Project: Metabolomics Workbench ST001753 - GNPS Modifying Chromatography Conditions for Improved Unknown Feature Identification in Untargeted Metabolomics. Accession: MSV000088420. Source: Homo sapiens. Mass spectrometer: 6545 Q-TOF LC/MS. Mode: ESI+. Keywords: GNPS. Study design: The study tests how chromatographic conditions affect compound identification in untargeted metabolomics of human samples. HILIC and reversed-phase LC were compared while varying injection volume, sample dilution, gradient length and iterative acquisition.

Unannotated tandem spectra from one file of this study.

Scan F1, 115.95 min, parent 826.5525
ions = [(86.0960,16),(146.9806,5),(184.0723,87),(643.4677,28),(767.4610,51),(768.4666,6),(808.5829,100),(809.5828,23)]

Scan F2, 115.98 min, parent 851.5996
ions = [(124.9979,3),(184.0725,100),(372.1530,3),(627.3839,8),(668.3686,3),(668.4875,3),(668.5425,3),(735.1572,3),(752.5121,6),(772.5541,3),(772.9760,4),(792.4669,3),(792.5166,5),(792.5865,6),(804.5372,3),(833.5854,80),(834.6006,72),(851.5921,87)]

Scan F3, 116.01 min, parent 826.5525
ions = [(86.0968,11),(87.0984,3),(95.0872,4),(129.0712,2),(146.9817,18),(184.0720,90),(186.0724,3),(440.2181,3),(556.4561,2),(621.4902,2),(643.4659,44),(644.4648,2),(767.4594,58),(768.4660,9),(792.5588,2),(808.5827,100),(809.3978,2),(809.5839,15)]

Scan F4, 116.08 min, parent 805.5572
ions = [(124.9992,3),(184.0732,100),(185.0749,15),(521.2621,10),(593.3178,3),(746.4604,2),(759.4930,4),(805.5529,72)]

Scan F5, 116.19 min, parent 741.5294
ions = [(86.0981,21),(162.9554,25),(184.0710,15),(206.0551,23),(208.0572,15),(362.1557,100),(362.6539,37),(472.7709,18),(481.2716,32),(481.7723,27),(482.2628,15),(521.5056,11),(620.2050,8),(621.8906,19),(682.4574,37),(726.5671,10),(733.0208,13),(741.5266,78)]

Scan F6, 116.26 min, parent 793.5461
ions = [(184.0750,10),(542.4898,3),(666.4766,13),(724.4021,2),(725.5543,100),(726.5553,14),(735.4556,4),(771.0026,4),(793.5486,9)]

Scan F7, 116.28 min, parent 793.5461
ions = [(117.0925,5),(184.0728,26),(185.0773,3),(542.4849,6),(550.2924,2),(635.5358,3),(666.4865,20),(719.3898,2),(725.4937,4),(725.5562,100),(726.5591,14),(735.4310,4),(770.0176,3),(793.5577,14)]

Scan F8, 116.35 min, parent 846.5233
ions = [(595.4672,5),(719.4597,6),(778.5345,100),(779.5322,15),(846.5215,17)]

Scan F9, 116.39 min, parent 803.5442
ions = [(86.0963,4),(104.1065,1),(146.9809,2),(184.0725,48),(519.2630,3),(619.4665,2),(620.4719,7),(743.4567,3),(744.4628,13),(745.4654,2),(778.5333,2),(779.5370,2),(803.5370,100)]

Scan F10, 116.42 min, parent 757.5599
ions = [(184.0733,100),(185.0760,15),(757.5573,98)]

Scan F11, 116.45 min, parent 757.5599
ions = [(184.0730,100),(185.0763,14),(757.5578,98)]

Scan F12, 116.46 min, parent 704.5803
ions = [(184.0728,100),(185.0758,16),(704.5780,22)]
